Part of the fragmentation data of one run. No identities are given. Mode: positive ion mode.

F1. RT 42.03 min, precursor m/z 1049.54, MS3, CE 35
m/z (Th): 480.4262 528.4480 542.2378 570.4515 640.3175 658.3827 689.4199 717.3394 756.6406 774.3320 805.6105 884.8210 902.5028 1031.3225
Abundance: 9 11 7 11 7 7 13 68 7 14 77 14 100 6

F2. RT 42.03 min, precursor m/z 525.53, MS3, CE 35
m/z (Th): 217.1344 218.2089 245.0491 246.1640 326.1688 333.2014 342.1130 394.4261 403.3732 404.0269 471.3970 476.9265 480.5095 516.2575
Abundance: 46 7 100 9 7 11 6 8 43 9 5 17 12 13

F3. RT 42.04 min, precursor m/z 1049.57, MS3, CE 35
m/z (Th): 428.1512 471.3422 530.3197 575.4921 582.2557 658.4896 689.8317 699.2826 717.4001 729.3270 756.4187 805.4158 902.6670 1031.7563
Abundance: 6 22 6 10 6 39 14 7 56 7 11 100 66 28

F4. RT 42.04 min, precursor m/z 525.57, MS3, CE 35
m/z (Th): 217.1109 218.2477 245.1174 246.1363 326.0804 333.3787 334.1979 394.7621 403.4659 453.0865 471.2197 476.8687 480.3492 516.5328
Abundance: 60 9 100 5 6 10 3 6 68 3 8 17 15 8

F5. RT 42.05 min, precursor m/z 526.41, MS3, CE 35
m/z (Th): 217.0840 218.1028 245.0479 246.0751 247.2686 333.1946 334.3604 403.5571 404.3280 472.5892 477.2485 480.2374 481.5068 517.0717
Abundance: 61 28 95 52 8 16 13 100 34 8 20 15 41 70

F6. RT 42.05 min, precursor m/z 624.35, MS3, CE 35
m/z (Th): 226.0912 355.3088 399.3083 437.2507 454.2744 468.2945 509.6752 510.3909 525.4537 579.3882 589.4380 596.3989 606.3652 607.4186
Abundance: 9 20 8 6 23 6 5 9 11 11 25 55 68 100

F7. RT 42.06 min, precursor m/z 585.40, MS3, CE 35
m/z (Th): 209.2507 226.0406 355.2448 357.1200 426.2737 437.1775 454.3193 488.2687 498.4656 539.4745 549.2197 550.5241 567.3511 568.3979
Abundance: 2 15 32 3 12 5 100 2 3 2 2 3 9 9

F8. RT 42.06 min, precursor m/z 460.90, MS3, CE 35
m/z (Th): 186.1765 204.2552 217.1146 218.2126 245.0905 246.0872 338.9135 412.2451 425.4934 450.4892 451.9386
Abundance: 1 2 51 2 100 3 6 1 2 6 4

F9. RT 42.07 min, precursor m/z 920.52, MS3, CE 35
m/z (Th): 326.3183 425.2325 471.4135 542.2996 547.7781 570.4256 618.4221 676.4910 699.6040 717.1087 756.6236 774.5457 792.3925 902.5239
Abundance: 12 11 20 7 6 13 10 100 8 10 12 9 11 25

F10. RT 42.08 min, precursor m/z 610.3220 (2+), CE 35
m/z (Th): 245.1753 480.3699 525.4853 526.5060 560.8925 740.4731 805.5961 806.6373 1049.5413 1050.5562
Abundance: 2 1 100 2 2 2 7 1 9 3

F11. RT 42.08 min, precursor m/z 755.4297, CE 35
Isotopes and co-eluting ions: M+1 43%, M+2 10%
m/z (Th): 355.2033 454.2689 507.3625 525.4118 545.3511 585.4044 596.3801 606.3795 607.4521 624.4153 723.6968 737.3945
Abundance: 1 3 1 11 1 63 1 2 4 100 1 7

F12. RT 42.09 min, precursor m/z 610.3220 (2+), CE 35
m/z (Th): 245.0855 480.2148 525.5932 527.2120 560.8960 740.4834 805.4778 806.6060 1049.5844 1050.5566
Abundance: 1 1 100 1 1 2 5 2 7 4

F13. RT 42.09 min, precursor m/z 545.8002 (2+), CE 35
m/z (Th): 415.1909 460.9360 461.9579 462.8191 676.4731 920.5347 921.5037
Abundance: 1 100 3 1 5 12 4

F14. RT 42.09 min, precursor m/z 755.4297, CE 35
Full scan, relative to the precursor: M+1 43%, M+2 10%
m/z (Th): 454.2521 455.3950 508.4125 525.3097 526.2939 585.3905 586.3937 606.4055 607.4547 608.4100 624.3611 625.4868 737.4020 738.4090
Abundance: 4 2 2 12 7 70 49 3 7 3 100 87 7 11

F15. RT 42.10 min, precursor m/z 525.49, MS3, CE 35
m/z (Th): 186.2740 217.0995 245.1083 333.1622 403.4942 405.5690 425.2082 431.8495 460.9197 471.2103 473.2034 476.9171 480.4302 516.7314
Abundance: 3 49 100 13 51 3 3 3 4 6 4 33 17 10

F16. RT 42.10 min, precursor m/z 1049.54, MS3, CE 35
m/z (Th): 473.5956 579.2953 628.4819 658.3412 677.3560 685.1274 717.8113 746.4540 756.4519 774.4573 787.1327 805.5613 902.6447 1031.9211
Abundance: 6 11 19 33 7 22 32 9 9 24 9 53 100 6

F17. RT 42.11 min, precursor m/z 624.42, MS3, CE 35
m/z (Th): 226.1935 355.2488 399.2857 454.2817 492.0982 495.3452 507.2676 510.1774 525.4050 579.3517 589.4255 596.3774 606.4000 607.4510
Abundance: 16 14 8 26 7 8 11 14 10 13 29 37 74 100

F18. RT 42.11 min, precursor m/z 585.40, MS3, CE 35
m/z (Th): 226.0160 327.2231 338.1426 355.3094 357.4157 360.3864 426.3299 436.4573 437.2737 454.3074 539.5659 550.3956 567.3957 568.4055
Abundance: 10 3 2 20 4 2 8 2 3 100 2 4 14 14

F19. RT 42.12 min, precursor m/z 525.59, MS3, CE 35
m/z (Th): 217.1140 245.0818 276.3525 326.1388 333.4119 403.2523 404.1241 432.4471 471.4578 477.3199 480.3885 481.5179 516.5181 518.8642
Abundance: 45 100 3 3 6 64 6 3 11 16 12 5 29 3

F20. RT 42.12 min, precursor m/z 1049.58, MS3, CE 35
m/z (Th): 326.4007 425.6082 512.5559 658.3853 677.1821 689.2535 717.6255 746.5679 756.7183 774.7604 805.4164 902.2839 903.0590 1013.7451
Abundance: 24 12 23 73 30 19 27 13 21 20 68 100 15 21

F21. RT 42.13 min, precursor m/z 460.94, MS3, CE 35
m/z (Th): 217.1426 245.1470 245.9776 338.7748 412.3038 446.3681 450.2569
Abundance: 54 100 2 16 10 3 6

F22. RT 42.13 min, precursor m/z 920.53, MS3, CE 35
m/z (Th): 326.3191 351.2137 455.6006 458.4318 473.2389 570.3125 676.5120 689.6946 699.5057 717.3957 756.5386 761.7585 774.3760 902.5961
Abundance: 10 7 13 12 26 17 100 8 10 50 8 7 12 27

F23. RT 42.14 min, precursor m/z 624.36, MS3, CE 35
m/z (Th): 226.0846 355.2048 454.3616 464.3551 495.1639 507.3555 509.2451 510.1910 525.4698 579.4139 589.3681 596.3997 606.4109 607.3245
Abundance: 12 19 24 4 5 8 4 12 7 9 18 57 72 100

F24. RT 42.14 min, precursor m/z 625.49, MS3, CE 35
m/z (Th): 226.2639 355.3586 356.2401 454.2462 455.3648 508.4114 511.1660 526.2097 580.2844 589.9213 590.5568 597.4249 607.3195 608.4575
Abundance: 15 5 7 8 13 7 11 8 7 7 14 44 61 100

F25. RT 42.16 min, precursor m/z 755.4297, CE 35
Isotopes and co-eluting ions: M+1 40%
m/z (Th): 355.2495 454.2301 507.3821 525.3793 544.3878 585.3766 596.3968 606.3718 607.3465 624.3661 719.3865 737.4146
Abundance: 1 5 2 11 2 66 2 3 3 100 1 10

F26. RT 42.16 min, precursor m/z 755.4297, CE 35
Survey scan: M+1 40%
m/z (Th): 454.4361 455.3624 525.2553 526.2786 545.3120 585.3539 586.4606 607.5006 608.4537 624.3893 625.4589 720.4016 737.5015 738.4935
Abundance: 5 3 6 8 2 37 67 6 3 58 100 2 4 11

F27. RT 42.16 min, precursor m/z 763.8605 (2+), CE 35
m/z (Th): 388.2468 598.3879 605.4296 718.4544 809.5022 887.9012 891.8922 896.3743 897.0187 922.5007 929.3726 1124.6416 1139.5464 1196.5631
Abundance: 10 14 11 100 94 15 20 23 17 11 31 10 35 17

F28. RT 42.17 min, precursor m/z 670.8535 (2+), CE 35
m/z (Th): 300.0901 418.2070 435.2629 463.2172 521.3961 570.8810 634.5051 635.5389 707.3622 878.5793 879.6019 1041.5995 1042.5907 1140.6901
Abundance: 12 4 6 14 18 15 23 4 14 100 14 25 5 4

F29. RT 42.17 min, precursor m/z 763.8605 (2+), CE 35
m/z (Th): 598.3039 605.3622 698.1036 706.8939 718.3564 719.3839 809.4238 810.5199 922.4800 929.4834 1124.5026 1139.5022 1140.5063 1283.5615
Abundance: 18 10 11 10 100 27 84 18 18 26 13 35 11 9

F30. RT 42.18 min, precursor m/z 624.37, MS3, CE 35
m/z (Th): 226.1250 355.3278 381.1197 437.2512 454.2917 492.0839 509.4632 510.3623 525.4749 579.2202 589.3466 596.4198 606.4304 607.3323
Abundance: 9 18 8 7 24 6 6 13 6 7 28 52 85 100

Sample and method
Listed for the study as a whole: food metagenome, blank sample
Acquired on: LTQ-FT (Thermo Fisher Scientific)
This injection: food: Lactic acid bacteria beverages; organism: food metagenome
Project: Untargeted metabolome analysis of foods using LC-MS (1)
